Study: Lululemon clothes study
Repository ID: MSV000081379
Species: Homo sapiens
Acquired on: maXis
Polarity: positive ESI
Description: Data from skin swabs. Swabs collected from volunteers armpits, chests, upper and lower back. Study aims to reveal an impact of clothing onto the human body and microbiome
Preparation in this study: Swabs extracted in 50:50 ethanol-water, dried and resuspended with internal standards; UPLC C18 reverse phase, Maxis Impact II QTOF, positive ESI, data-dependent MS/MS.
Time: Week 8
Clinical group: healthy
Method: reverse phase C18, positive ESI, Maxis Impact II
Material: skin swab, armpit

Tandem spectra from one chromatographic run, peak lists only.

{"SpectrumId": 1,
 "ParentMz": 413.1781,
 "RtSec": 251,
 "peakList": {"413.178": 100, "411.298": 14, "410.294": 7, "397.220": 9, "370.233": 8, "361.199": 12, "353.178": 15, "295.226": 16, "279.223": 7, "277.216": 19, "273.218": 12, "271.199": 7, "255.209": 12, "213.118": 8, "209.109": 11, "171.118": 7, "165.092": 8, "139.109": 7, "123.047": 7, "116.071": 8, "107.086": 9, "101.057": 8}}

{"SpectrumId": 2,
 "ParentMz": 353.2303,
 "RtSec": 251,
 "peakList": {"353.232": 100, "350.668": 18, "340.245": 17, "335.204": 26, "297.122": 18, "293.051": 18, "283.181": 21, "238.145": 18, "235.128": 24, "217.045": 17, "190.123": 22, "187.114": 16, "186.116": 18, "181.121": 24, "179.103": 16, "177.115": 23, "165.092": 20, "147.119": 19, "146.093": 22, "119.090": 24, "111.071": 22, "101.061": 21}}

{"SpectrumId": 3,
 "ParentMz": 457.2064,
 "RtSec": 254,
 "peakList": {"457.205": 100, "455.231": 33, "455.189": 69, "439.262": 24, "403.253": 19, "358.955": 18, "333.073": 19, "321.177": 19, "321.119": 20, "287.193": 24, "283.149": 21, "264.181": 19, "259.149": 19, "245.098": 20, "235.104": 18, "215.110": 23, "209.121": 17, "178.084": 21, "155.110": 20, "144.112": 19, "129.057": 18, "121.065": 20}}

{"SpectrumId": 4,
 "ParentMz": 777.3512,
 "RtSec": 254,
 "peakList": {"777.353": 100, "729.253": 16, "649.622": 15, "613.339": 14, "558.304": 14, "449.259": 17, "421.193": 13, "417.155": 19, "411.213": 14, "409.693": 17, "397.225": 17, "373.078": 14, "339.119": 14, "331.135": 14, "307.101": 30, "265.140": 14, "264.145": 13, "234.088": 13, "205.077": 15, "180.139": 14, "152.082": 17, "139.048": 14}}

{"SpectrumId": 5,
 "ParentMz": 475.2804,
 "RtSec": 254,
 "peakList": {"473.340": 33, "473.239": 35, "457.237": 42, "377.190": 31, "329.159": 35, "301.253": 30, "268.164": 30, "263.127": 34, "245.147": 45, "227.130": 44, "217.142": 30, "213.116": 54, "209.159": 30, "179.141": 63, "179.048": 50, "169.121": 32, "167.110": 31, "162.024": 100, "144.011": 32, "135.116": 30, "116.015": 32, "101.059": 53}}

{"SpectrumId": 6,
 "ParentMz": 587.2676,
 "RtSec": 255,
 "peakList": {"587.267": 100, "585.331": 19, "585.279": 16, "556.165": 13, "488.709": 14, "401.196": 12, "399.249": 17, "369.735": 13, "313.159": 14, "309.167": 14, "257.133": 14, "248.144": 13, "245.138": 13, "232.133": 14, "204.180": 13, "173.076": 13, "155.105": 14, "143.108": 13, "131.048": 12, "119.090": 16, "107.084": 12, "85.029": 13}}

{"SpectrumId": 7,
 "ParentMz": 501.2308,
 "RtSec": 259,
 "peakList": {"501.230": 100, "499.256": 12, "485.299": 7, "465.282": 17, "464.279": 15, "461.247": 6, "451.267": 7, "402.209": 8, "355.676": 6, "354.175": 7, "353.175": 7, "346.222": 7, "337.148": 8, "321.247": 9, "321.169": 9, "309.139": 6, "302.137": 7, "283.166": 6, "211.092": 7, "209.095": 7, "179.052": 7, "135.082": 6}}

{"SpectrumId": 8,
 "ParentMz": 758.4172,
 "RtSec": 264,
 "peakList": {"758.413": 100, "756.415": 34, "755.425": 39, "741.384": 39, "599.320": 26, "509.203": 29, "452.234": 26, "437.278": 36, "433.207": 60, "389.183": 29, "367.171": 28, "353.195": 33, "261.127": 41, "217.109": 65, "203.117": 26, "182.058": 26, "177.107": 25, "161.100": 26, "155.072": 28, "151.038": 25, "89.064": 28, "85.021": 25}}

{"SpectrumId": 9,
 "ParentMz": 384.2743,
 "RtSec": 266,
 "peakList": {"384.275": 100, "382.320": 21, "367.254": 38, "349.249": 25, "332.241": 22, "325.143": 30, "276.124": 23, "268.226": 25, "266.074": 19, "247.081": 19, "223.122": 30, "213.149": 21, "213.076": 22, "189.127": 20, "178.100": 36, "177.163": 21, "145.051": 27, "121.100": 25, "121.063": 24, "103.075": 21, "99.079": 22, "99.043": 23}}

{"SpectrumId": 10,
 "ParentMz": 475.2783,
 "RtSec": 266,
 "peakList": {"475.281": 100, "473.249": 34, "472.288": 23, "460.281": 25, "440.249": 33, "433.210": 25, "415.201": 23, "365.192": 23, "301.103": 28, "267.144": 27, "245.132": 35, "233.232": 22, "227.111": 22, "226.143": 21, "206.094": 22, "201.138": 23, "177.091": 23, "161.097": 24, "141.037": 26, "122.103": 21, "111.086": 21, "95.087": 28}}

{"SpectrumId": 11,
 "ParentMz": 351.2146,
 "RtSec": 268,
 "peakList": {"351.212": 100, "349.200": 19, "333.302": 14, "333.153": 18, "306.207": 15, "297.074": 13, "296.144": 13, "252.090": 13, "239.093": 13, "237.114": 14, "224.153": 13, "211.121": 13, "203.103": 19, "193.028": 13, "191.118": 12, "178.996": 12, "167.071": 17, "159.114": 14, "158.101": 16, "151.098": 13, "149.132": 13, "139.038": 13}}

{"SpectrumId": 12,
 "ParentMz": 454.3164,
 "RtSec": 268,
 "peakList": {"454.314": 100, "452.225": 12, "440.238": 12, "439.229": 24, "434.280": 19, "433.732": 14, "357.183": 12, "329.134": 12, "295.161": 11, "281.103": 11, "247.135": 12, "237.151": 12, "230.089": 15, "223.143": 12, "204.131": 14, "174.059": 17, "170.055": 11, "153.124": 11, "129.052": 11, "122.031": 14, "121.104": 11, "113.055": 12}}
